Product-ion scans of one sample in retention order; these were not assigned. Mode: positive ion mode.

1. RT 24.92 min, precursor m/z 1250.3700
843.6752:3 902.5973:10 904.8919:2 979.2672:7 1186.4894:2 1200.4000:26 1201.2476:100 1231.9989:4 1232.8248:4

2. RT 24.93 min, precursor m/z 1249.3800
533.1372:2 756.1315:3 903.2375:3 904.3105:2 928.6075:3 977.7499:5 978.3773:13 1162.0463:4 1186.6637:2 1188.9917:4 1191.7434:3 1199.5103:22 1200.3143:100 1212.8459:4 1230.9645:12 1231.9794:7

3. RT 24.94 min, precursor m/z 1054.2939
147.0655:27 149.0448:80 207.0324:24 221.0843:100 222.0850:20 225.0429:58 239.0951:33 266.9988:24 281.0511:94 282.0514:31 285.0097:41 299.0616:66 300.0618:23 341.0175:73 342.0180:32 355.0699:96 356.0703:49 359.0285:47 360.0294:21 400.9839:19 415.0367:32 416.0367:18

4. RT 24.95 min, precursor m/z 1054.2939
147.0653:17 149.0447:62 207.0324:18 221.0842:86 225.0428:48 239.0949:22 266.9989:22 281.0509:85 285.0097:38 299.0611:61 324.9865:5 326.9643:14 341.0175:69 344.9752:14 355.0699:100 359.0283:46 400.9834:20 415.0368:35 418.9953:6 429.0862:10 460.9555:5 475.0004:5

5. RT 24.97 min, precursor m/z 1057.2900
266.9835:16 268.0277:9 268.9844:9 281.0544:49 282.0565:30 283.0329:25 299.0864:9 341.0161:18 342.0333:14 343.0132:13 355.0689:100 356.0762:76 357.0625:65 358.0727:25 429.0594:38 430.0718:39 431.0663:35 432.0605:16 503.0459:25 504.0830:31 505.0837:32 506.0635:19

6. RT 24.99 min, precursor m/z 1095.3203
641.6113:34 750.5218:31 776.7637:100 855.6265:35 895.0306:18 909.7639:72 941.9466:76 958.7524:30 959.4497:17 962.9172:59 981.7442:30 996.9609:56 1007.8787:58 1008.9470:48 1011.5773:54 1035.9854:64 1038.5472:33 1062.0157:47 1075.8772:20 1077.8562:99 1078.6934:54 1080.1089:44

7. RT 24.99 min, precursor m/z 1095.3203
459.9861:21 465.4512:74 786.5092:59 801.7838:21 813.5841:29 814.2552:24 912.6967:32 992.0037:80 1015.8526:19 1020.9420:23 1025.8671:28 1035.8253:100 1037.1533:26 1038.7791:20 1045.4595:32 1059.1909:35 1074.5947:29 1075.8700:52 1076.8347:71 1077.6453:75 1078.2891:38 1079.5624:43

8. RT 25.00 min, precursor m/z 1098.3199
345.3222:28 393.8910:20 656.8013:22 678.6262:21 690.2203:23 764.8730:27 786.6340:25 824.3068:33 899.9865:22 961.8323:20 965.9653:17 978.0042:70 987.8894:17 1032.5555:20 1038.8850:35 1039.8053:33 1063.6709:37 1074.7278:18 1075.7013:57 1079.7368:100 1081.0168:34 1082.0420:29

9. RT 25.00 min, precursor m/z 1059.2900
147.0656:30 149.0448:91 221.0843:100 222.0846:46 223.0807:43 225.0430:58 227.0393:28 281.0509:69 282.0514:47 283.0483:54 285.0095:30 299.0617:46 300.0623:32 301.0592:36 341.0172:37 342.0176:37 343.0154:46 355.0695:52 356.0703:53 357.0676:76 358.0677:46 361.0265:34

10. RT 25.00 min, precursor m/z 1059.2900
267.0271:15 268.9449:16 281.0350:40 282.0444:29 283.0615:35 284.0544:15 343.0229:17 355.1463:64 356.0898:67 357.0905:100 358.0577:59 359.0690:23 429.0114:20 430.0534:30 431.0852:46 432.0552:31 433.1451:19 503.0999:14 504.1168:18 505.0770:29 506.0804:32 507.0930:22

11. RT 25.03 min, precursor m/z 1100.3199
533.1730:30 768.2574:28 797.3991:33 815.4359:27 842.1450:24 845.8330:23 857.6978:21 869.9589:30 885.9216:30 927.1362:82 929.0547:37 987.7483:23 1011.7798:42 1023.9986:26 1025.6130:100 1051.1677:51 1053.2664:70 1074.8204:34 1076.6667:44 1077.7980:30 1081.1920:30 1081.8845:55

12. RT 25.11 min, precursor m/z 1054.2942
147.0658:26 149.0447:70 207.0323:26 221.0843:100 222.0842:18 225.0431:54 239.0949:28 266.9991:23 281.0513:80 282.0512:23 285.0091:33 299.0614:62 300.0625:20 341.0176:67 342.0159:26 355.0692:80 356.0703:41 359.0292:46 360.0280:16 400.9836:21 415.0367:30 416.0378:18

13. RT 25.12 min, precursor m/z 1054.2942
147.0655:17 149.0446:63 167.0549:5 207.0318:18 209.0098:5 221.0841:84 225.0426:44 239.0949:27 266.9984:19 281.0509:89 285.0093:36 299.0611:58 324.9817:5 326.9646:13 341.0173:69 344.9767:14 355.0695:100 359.0282:44 400.9841:21 415.0365:41 429.0887:10 475.0005:5

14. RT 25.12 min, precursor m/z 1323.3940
163.0591:6 166.0798:3 207.0692:6 223.0637:12 237.0794:100 238.0794:15 239.0756:8 281.0514:5 311.0968:7 460.8033:3 498.5255:3 550.1618:3 579.3599:3 637.3434:3 657.8358:3 661.0293:3 681.5909:4 743.8217:3 1099.1149:3 1226.8875:3

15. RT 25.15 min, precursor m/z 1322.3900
829.1494:3 977.1700:3 1050.4189:2 1051.2209:12 1271.5796:3 1272.5934:33 1273.2389:100

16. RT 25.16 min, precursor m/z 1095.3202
455.1678:14 787.6085:51 788.5315:22 813.9804:26 891.7627:14 895.7259:17 909.7419:13 937.7343:20 965.4813:22 1008.0761:20 1009.6905:23 1010.5652:36 1033.8918:22 1034.9294:31 1035.8938:79 1038.0035:35 1050.8966:17 1059.0343:38 1074.8502:61 1077.0371:81 1077.9624:100 1078.8959:27

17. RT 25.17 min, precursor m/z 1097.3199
313.2993:22 465.5514:23 846.6374:24 909.8544:38 953.9050:24 979.8353:50 994.1515:26 1009.0818:88 1010.1139:47 1023.6115:40 1033.0962:28 1034.8920:48 1036.9348:91 1037.9431:79 1039.9135:42 1059.7976:26 1060.7937:26 1061.7632:37 1075.0653:32 1078.5791:64 1079.2833:100 1080.0674:38

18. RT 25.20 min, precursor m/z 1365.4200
627.5122:12 630.1849:11 643.7819:24 645.2655:31 740.9409:16 754.2489:12 921.1090:18 1002.9110:10 1039.9392:23 1119.5187:17 1175.3253:12 1176.0081:13 1195.6522:14 1202.9058:15 1304.0150:57 1305.1603:26 1306.7485:14 1312.0443:19 1328.9827:15 1329.8090:25 1347.1110:100 1348.2402:27

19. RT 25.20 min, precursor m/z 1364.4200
854.0071:31 865.7271:79 867.0865:28 946.6914:27 956.6832:53 979.8397:32 1090.0735:44 1164.0851:39 1190.1248:50 1194.7115:63 1248.4528:26 1249.1191:39 1277.8126:31 1291.1486:30 1301.6324:49 1304.1166:48 1306.1129:50 1320.8829:32 1330.0277:28 1345.8964:100 1346.7909:87 1362.6039:36

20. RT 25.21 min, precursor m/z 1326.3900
1053.2180:5 1054.1796:5 1055.1595:6 1263.1954:3 1276.5043:31 1277.1924:100

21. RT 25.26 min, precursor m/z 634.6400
252.2685:10 253.2720:12 254.2756:4 264.2686:76 265.2718:100 266.2746:28 282.2791:16 283.2823:22 284.2848:7 368.3886:8 369.3913:3 616.6370:15 634.6440:5

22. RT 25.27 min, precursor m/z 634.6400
264.2705:32 265.2669:45 266.2415:21 282.2594:4 283.2738:4 284.2876:3 368.3722:3 369.3920:4 603.6465:3 604.6096:14 614.7859:2 615.7725:19 616.6085:100 617.2832:2

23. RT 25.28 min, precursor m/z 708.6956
295.1813:4 409.3420:8 411.2699:11 435.4836:4 479.1871:4 522.2785:4 535.3005:5 577.4425:4 578.2645:6 594.7465:4 632.5909:72 634.4315:5 635.4153:7 647.4717:4 650.4736:100 652.4456:5 662.4504:9 663.5031:6 673.4026:16 689.5862:4 690.5014:48 691.5748:33

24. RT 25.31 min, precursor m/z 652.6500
109.1016:3 264.2693:4 265.2711:4 268.2991:3 280.2997:17 284.2937:5 286.2686:3 298.3102:24 309.2787:6 316.3204:5 354.3732:9 368.3877:3 616.6391:6 634.6489:100

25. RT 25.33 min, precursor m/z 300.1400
107.0516:7 109.0072:16 111.0825:15 114.0608:36 124.9691:9 137.0804:39 140.9625:20 167.9196:11 175.1141:9 185.8648:10 188.2294:14 194.0736:18 200.1339:35 202.1392:9 212.1982:5 224.2438:16 255.2040:13 258.0172:12 266.2147:7 268.2104:25 282.2423:80 283.1495:100

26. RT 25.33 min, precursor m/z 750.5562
264.2683:22 282.2773:5 432.3508:63 433.3541:100 434.3576:24 450.3604:11 451.3655:15 452.3685:3 492.3718:4 493.3752:11 618.7711:2 641.5696:6 651.3798:2 656.5062:2 683.1188:2 731.6018:3

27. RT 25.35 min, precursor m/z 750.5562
390.2817:8 432.2853:79 433.3050:100 434.3240:21 450.5048:4 614.4746:6 626.6295:11 632.5559:17 663.4399:4 665.2698:5 670.6559:8 671.5929:36 672.5781:12 689.6360:6 690.5801:10 692.4649:5 715.4477:12 717.5864:4 718.5566:4 731.6193:23 732.5552:35 733.6145:14

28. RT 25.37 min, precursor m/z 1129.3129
147.0654:25 149.0445:78 221.0840:100 222.0848:20 225.0426:62 239.0948:30 266.9984:20 281.0510:93 282.0495:27 283.0473:17 285.0088:40 299.0617:62 341.0176:67 342.0193:24 343.0127:24 355.0695:74 356.0704:32 357.0664:27 359.0280:49 360.0271:19 400.9821:23 415.0362:26

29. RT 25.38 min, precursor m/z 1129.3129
147.0655:19 149.0447:75 207.0319:24 221.0841:100 222.0850:20 225.0426:61 239.0946:27 266.9987:22 281.0508:84 282.0514:25 285.0093:42 299.0610:61 300.0609:18 341.0171:76 342.0179:35 344.9755:15 355.0694:87 356.0695:40 359.0279:50 360.0287:21 400.9843:23 415.0368:24

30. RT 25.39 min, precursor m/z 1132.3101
147.0656:31 149.0447:100 221.0842:95 222.0852:29 223.0808:30 225.0428:68 227.0389:28 281.0511:85 282.0513:36 283.0480:36 285.0097:36 299.0614:41 301.0586:34 341.0168:64 342.0184:32 343.0147:46 355.0698:66 356.0699:43 357.0667:46 359.0273:41 360.0281:28 361.0266:30

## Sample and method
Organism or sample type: Homo sapiens
Mass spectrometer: LTQ Velos ETD
Run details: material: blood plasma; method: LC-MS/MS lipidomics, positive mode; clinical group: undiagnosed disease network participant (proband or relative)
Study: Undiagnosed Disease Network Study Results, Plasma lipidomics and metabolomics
